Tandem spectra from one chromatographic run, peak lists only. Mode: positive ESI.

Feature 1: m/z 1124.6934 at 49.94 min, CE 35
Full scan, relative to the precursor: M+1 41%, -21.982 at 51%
- 50-100%: 1066.598
- 15-50%: 1065.583, 1106.624
- 0-15%: 994.781, 995.637, 1038.627, 1096.672, 1105.795

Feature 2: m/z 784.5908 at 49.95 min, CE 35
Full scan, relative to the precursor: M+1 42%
- 50-100%: 478.348, 502.429, 522.314
- 15-50%: 497.347, 504.441, 520.503, 601.555, 643.113, 656.676, 671.131
- 0-15%: 292.288, 455.372, 483.322, 598.962, 774.772

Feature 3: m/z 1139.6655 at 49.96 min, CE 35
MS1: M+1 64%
- 50-100%: 1081.582
- 15-50%: 1121.582
- 0-15%: 1010.602, 1053.541, 1082.647

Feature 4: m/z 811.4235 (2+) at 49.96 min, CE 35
- 50-100%: 680.235, 736.749
- 15-50%: 737.575, 788.389, 1165.552
- 0-15%: 666.477, 680.968, 722.789, 723.572, 728.006, 789.162, 793.667, 801.818, 1066.475, 1164.504, 1166.480, 1221.496, 1222.538

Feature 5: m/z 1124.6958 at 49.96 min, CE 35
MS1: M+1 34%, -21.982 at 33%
- 50-100%: 1065.591, 1066.600
- 15-50%: 1106.639
- 0-15%: 994.490, 995.581, 1038.592, 1067.518, 1096.647, 1105.699

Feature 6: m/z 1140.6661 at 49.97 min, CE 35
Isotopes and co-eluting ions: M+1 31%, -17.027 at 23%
- 50-100%: 1081.626, 1082.587
- 15-50%: 1121.617, 1122.605
- 0-15%: 1010.493, 1011.544, 1112.663

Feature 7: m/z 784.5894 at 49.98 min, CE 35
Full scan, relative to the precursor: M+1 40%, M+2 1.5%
- 50-100%: 502.334, 504.543, 553.551
- 15-50%: 520.415, 767.114
- 0-15%: 338.322, 448.329, 522.396, 601.679, 653.077

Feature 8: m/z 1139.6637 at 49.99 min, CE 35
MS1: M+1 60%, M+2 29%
- 50-100%: 1081.537
- 15-50%: 1121.551
- 0-15%: 1010.577, 1082.592

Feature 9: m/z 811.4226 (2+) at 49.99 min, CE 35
- 50-100%: 680.212, 736.808
- 15-50%: 680.924, 737.439, 788.580, 1165.484
- 0-15%: 308.237, 666.259, 667.018, 722.766, 723.491, 728.102, 793.217, 793.943, 802.139, 995.456, 1065.559, 1066.479, 1067.542, 1164.496, 1166.529, 1221.662, 1222.523

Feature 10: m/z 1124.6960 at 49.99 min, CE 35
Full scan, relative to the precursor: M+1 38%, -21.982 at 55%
- 50-100%: 1066.596
- 15-50%: 1065.914, 1106.603
- 0-15%: 995.550, 1038.611, 1067.644, 1096.588

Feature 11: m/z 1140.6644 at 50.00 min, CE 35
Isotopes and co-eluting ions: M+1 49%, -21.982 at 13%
- 50-100%: 1081.553, 1082.583
- 15-50%: 1121.526, 1122.553
- 0-15%: 1010.486, 1011.559

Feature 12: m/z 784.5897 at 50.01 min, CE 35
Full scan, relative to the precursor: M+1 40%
- 50-100%: 502.285, 520.413, 522.227
- 15-50%: 480.289, 504.388, 620.611, 637.269, 643.237, 738.357
- 0-15%: 601.632, 642.455, 674.664

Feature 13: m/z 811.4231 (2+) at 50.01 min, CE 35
- 50-100%: 680.241, 736.744
- 15-50%: 680.947, 737.480, 788.529, 1165.533
- 0-15%: 666.216, 666.887, 722.938, 727.781, 793.383, 794.007, 995.388, 1065.440, 1066.499, 1164.460, 1166.538, 1221.544, 1222.532

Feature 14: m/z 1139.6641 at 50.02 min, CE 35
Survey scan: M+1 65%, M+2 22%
- 50-100%: 1081.510
- 15-50%: 1121.569
- 0-15%: 1010.515, 1053.608

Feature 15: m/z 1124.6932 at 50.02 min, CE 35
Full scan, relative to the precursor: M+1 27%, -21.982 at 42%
- 50-100%: 1065.750, 1066.624
- 15-50%: 1106.617
- 0-15%: 994.700, 995.614, 1038.576, 1096.758, 1105.628

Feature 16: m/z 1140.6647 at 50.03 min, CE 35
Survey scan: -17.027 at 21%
- 50-100%: 1081.611, 1082.579
- 15-50%: 1121.591, 1122.567
- 0-15%: 1011.542, 1054.694, 1112.603

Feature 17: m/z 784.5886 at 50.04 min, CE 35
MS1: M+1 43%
- 50-100%: 502.455, 520.274
- 15-50%: 387.373, 487.448, 504.372, 559.583, 578.351, 591.504
- 0-15%: 463.224, 488.412, 522.272, 560.487, 568.303, 573.007, 599.132, 601.249, 643.402, 656.525, 658.334, 767.210

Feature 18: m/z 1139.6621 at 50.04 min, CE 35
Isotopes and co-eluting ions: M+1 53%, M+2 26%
- 50-100%: 1081.552
- 15-50%: 1121.536
- 0-15%: 1010.509, 1111.469

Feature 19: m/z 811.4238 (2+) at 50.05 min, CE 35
- 50-100%: 736.759
- 15-50%: 680.224, 681.002, 723.007, 737.460, 788.537, 1165.538
- 0-15%: 666.221, 667.066, 727.792, 728.636, 793.601, 802.265, 995.485, 1065.396, 1066.448, 1164.498, 1166.595, 1221.499, 1222.524, 1223.608

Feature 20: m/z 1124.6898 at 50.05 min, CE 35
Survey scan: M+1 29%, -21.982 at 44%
- 50-100%: 1066.572
- 15-50%: 1065.780, 1106.568
- 0-15%: 995.596, 1038.658, 1067.583, 1096.510

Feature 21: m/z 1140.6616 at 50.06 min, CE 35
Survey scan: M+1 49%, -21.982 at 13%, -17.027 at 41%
- 50-100%: 1081.595, 1082.578
- 15-50%: 1121.600, 1122.574
- 0-15%: 1010.543, 1011.557, 1112.591

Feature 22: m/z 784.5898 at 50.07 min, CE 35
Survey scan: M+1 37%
- 50-100%: 502.438, 504.490, 520.397
- 15-50%: 406.177, 447.651, 471.568, 495.719, 522.254, 559.456, 671.684, 686.735, 756.448, 767.486
- 0-15%: 278.896, 283.712, 339.083, 443.296, 486.361, 505.450, 560.137, 671.042, 725.621

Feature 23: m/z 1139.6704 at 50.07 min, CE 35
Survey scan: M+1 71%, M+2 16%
- 50-100%: 1081.583
- 15-50%: 1121.590
- 0-15%: 1010.570, 1053.539, 1111.653

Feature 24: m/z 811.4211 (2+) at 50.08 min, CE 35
- 50-100%: 736.977
- 15-50%: 680.480
- 0-15%: 666.225, 666.923, 679.827, 722.984, 727.721, 728.577, 788.358, 789.036, 793.643, 794.491, 995.541, 1065.477, 1066.447, 1164.567, 1165.524, 1166.533, 1222.564

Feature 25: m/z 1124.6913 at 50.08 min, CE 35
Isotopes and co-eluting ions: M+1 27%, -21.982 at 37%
- 50-100%: 1066.471
- 15-50%: 1106.546
- 0-15%: 995.576, 1038.634, 1067.613

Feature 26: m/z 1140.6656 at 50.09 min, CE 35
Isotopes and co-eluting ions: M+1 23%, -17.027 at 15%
- 50-100%: 1082.623
- 15-50%: 1081.777, 1122.573
- 0-15%: 1011.616, 1054.593, 1112.620, 1121.704

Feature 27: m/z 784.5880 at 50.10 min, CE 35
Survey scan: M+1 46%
- 50-100%: 488.841, 502.444, 553.433
- 15-50%: 446.096, 504.313, 520.519, 601.619, 656.450, 662.536
- 0-15%: 521.973, 671.249, 749.270

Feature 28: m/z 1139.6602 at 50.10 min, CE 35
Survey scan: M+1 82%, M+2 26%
- 50-100%: 1081.542
- 15-50%: 1121.565
- 0-15%: 1010.613

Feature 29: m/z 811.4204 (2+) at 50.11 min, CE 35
- 50-100%: 736.982
- 15-50%: 680.244, 722.983, 788.471, 1165.504
- 0-15%: 666.448, 680.962, 727.929, 736.316, 737.919, 793.810, 802.141, 1065.458, 1066.455, 1164.594, 1222.482

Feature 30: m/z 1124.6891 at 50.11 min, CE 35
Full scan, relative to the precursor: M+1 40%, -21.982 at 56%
- 50-100%: 1066.583
- 15-50%: 1065.590, 1106.623
- 0-15%: 995.615, 1038.619, 1067.527, 1096.660, 1105.710

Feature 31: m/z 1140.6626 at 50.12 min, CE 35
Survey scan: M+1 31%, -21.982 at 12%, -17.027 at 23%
- 50-100%: 1082.554
- 15-50%: 1081.533, 1121.713, 1122.655
- 0-15%: 1011.535, 1054.563

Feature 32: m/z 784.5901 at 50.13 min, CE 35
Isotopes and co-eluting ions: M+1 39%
- 50-100%: 502.429, 504.484, 522.438
- 15-50%: 412.028, 490.732, 503.420, 520.390, 560.057, 591.738, 641.906, 656.623, 721.331
- 0-15%: 443.186, 478.531, 601.700, 646.372, 758.871, 766.427

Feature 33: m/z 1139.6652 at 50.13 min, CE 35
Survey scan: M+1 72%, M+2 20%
- 50-100%: 1081.567
- 15-50%: 1121.575
- 0-15%: 1010.630, 1082.551, 1111.683

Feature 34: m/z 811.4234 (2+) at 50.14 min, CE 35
- 50-100%: 680.284, 736.774
- 15-50%: 737.503, 788.480, 1165.560
- 0-15%: 308.228, 666.262, 681.041, 722.822, 723.454, 728.094, 793.591, 802.175, 995.357, 1065.428, 1066.483, 1067.387, 1164.561, 1166.522, 1221.452, 1222.485, 1223.465

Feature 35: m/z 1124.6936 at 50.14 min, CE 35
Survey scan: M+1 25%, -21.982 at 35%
- 50-100%: 1065.648, 1066.634
- 15-50%: 1106.628
- 0-15%: 994.555, 995.599, 1038.595, 1067.689, 1096.654, 1105.664

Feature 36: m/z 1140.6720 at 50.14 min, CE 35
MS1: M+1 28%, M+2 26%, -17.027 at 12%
- 50-100%: 1081.526, 1082.575
- 15-50%: 1121.586, 1122.530
- 0-15%: 1011.527

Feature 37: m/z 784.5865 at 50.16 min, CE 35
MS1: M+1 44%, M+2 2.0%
- 50-100%: 502.294, 601.424
- 15-50%: 366.363, 478.347, 485.370, 504.200, 520.429, 522.329, 653.211, 743.072, 764.510
- 0-15%: 363.044, 378.265, 411.130, 435.435, 517.831, 519.794, 524.137, 529.332, 573.414, 575.738, 599.400, 631.461, 703.221, 719.275, 724.613, 766.206

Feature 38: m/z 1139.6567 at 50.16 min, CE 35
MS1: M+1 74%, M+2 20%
- 50-100%: 1081.544
- 15-50%: 1121.607
- 0-15%: 1010.528, 1053.535, 1082.609

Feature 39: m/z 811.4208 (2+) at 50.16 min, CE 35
- 50-100%: 736.827
- 15-50%: 680.196, 680.942, 737.618, 788.503, 1165.552
- 0-15%: 666.396, 667.107, 722.803, 728.109, 793.652, 802.133, 995.487, 1065.438, 1066.442, 1164.712, 1166.530, 1221.661, 1222.576, 1223.476

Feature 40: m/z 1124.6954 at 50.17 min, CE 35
- 50-100%: 1066.619
- 15-50%: 1065.693, 1106.683
- 0-15%: 995.576, 1038.600, 1067.589, 1096.634, 1105.829

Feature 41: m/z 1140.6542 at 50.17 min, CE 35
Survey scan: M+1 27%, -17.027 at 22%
- 50-100%: 1081.704, 1082.619
- 15-50%: 1121.705, 1122.642
- 0-15%: 1011.530

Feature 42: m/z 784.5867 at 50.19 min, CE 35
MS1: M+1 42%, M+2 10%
- 50-100%: 502.187, 504.205, 520.319, 775.508
- 15-50%: 283.227, 385.283, 478.368, 504.830, 559.572, 575.532, 643.527, 671.484, 688.503, 712.999, 740.565, 777.170
- 0-15%: 315.150, 503.190, 522.261, 599.250, 686.118, 724.311, 763.546

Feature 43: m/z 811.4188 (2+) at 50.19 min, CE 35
- 50-100%: 736.923
- 15-50%: 680.305, 788.533, 1165.501
- 0-15%: 666.241, 667.161, 681.053, 722.859, 723.767, 737.961, 793.401, 794.090, 801.823, 1065.432, 1066.444, 1164.541, 1166.394, 1221.514, 1222.528

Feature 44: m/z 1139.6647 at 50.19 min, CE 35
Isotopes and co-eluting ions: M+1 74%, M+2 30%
- 50-100%: 1081.542
- 15-50%: 1121.600
- 0-15%: 1010.523

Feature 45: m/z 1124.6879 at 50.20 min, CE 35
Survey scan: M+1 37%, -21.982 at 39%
- 50-100%: 1066.611
- 15-50%: 1065.584, 1106.631
- 0-15%: 994.832, 995.747, 1038.572, 1067.578, 1096.638, 1105.667

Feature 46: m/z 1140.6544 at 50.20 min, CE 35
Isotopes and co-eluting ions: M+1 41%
- 50-100%: 1082.588
- 15-50%: 1081.697, 1122.656
- 0-15%: 1011.665, 1054.609, 1112.651, 1122.033

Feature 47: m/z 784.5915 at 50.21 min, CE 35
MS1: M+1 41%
- 50-100%: 502.388, 504.328
- 15-50%: 283.246, 320.273, 329.331, 478.368, 520.446, 522.391, 601.532, 622.887, 643.680, 647.346, 667.758, 671.357, 766.952, 767.632, 768.985
- 0-15%: 337.308, 376.396, 479.347, 485.148, 529.507, 573.790, 642.950, 723.538, 725.361, 758.308, 763.757

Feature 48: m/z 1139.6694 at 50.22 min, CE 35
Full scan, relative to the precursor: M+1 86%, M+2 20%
- 50-100%: 1081.524
- 15-50%: 1121.584
- 0-15%: 1010.537, 1082.570

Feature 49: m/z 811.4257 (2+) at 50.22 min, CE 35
- 50-100%: 736.782
- 15-50%: 666.204, 680.185, 681.019, 723.000, 737.449, 788.553, 1165.511
- 0-15%: 308.232, 667.055, 728.044, 793.561, 794.863, 802.424, 995.428, 1065.469, 1066.592, 1067.487, 1164.479, 1166.553, 1222.644, 1359.401

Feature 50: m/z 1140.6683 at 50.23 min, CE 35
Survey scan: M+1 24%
- 50-100%: 1081.609, 1082.594
- 15-50%: 1121.617, 1122.611
- 0-15%: 1010.703

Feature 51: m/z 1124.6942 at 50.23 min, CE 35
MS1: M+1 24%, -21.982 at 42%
- 50-100%: 1066.625
- 15-50%: 1065.652, 1106.658
- 0-15%: 994.556, 995.552, 1038.619, 1067.534, 1096.654, 1105.667

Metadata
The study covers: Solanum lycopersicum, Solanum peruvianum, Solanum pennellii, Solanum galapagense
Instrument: LTQ-FT (Thermo Fisher Scientific)
This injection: tissue: fruit; organism: Solanum galapagense; cultivar: LA1408
Dataset: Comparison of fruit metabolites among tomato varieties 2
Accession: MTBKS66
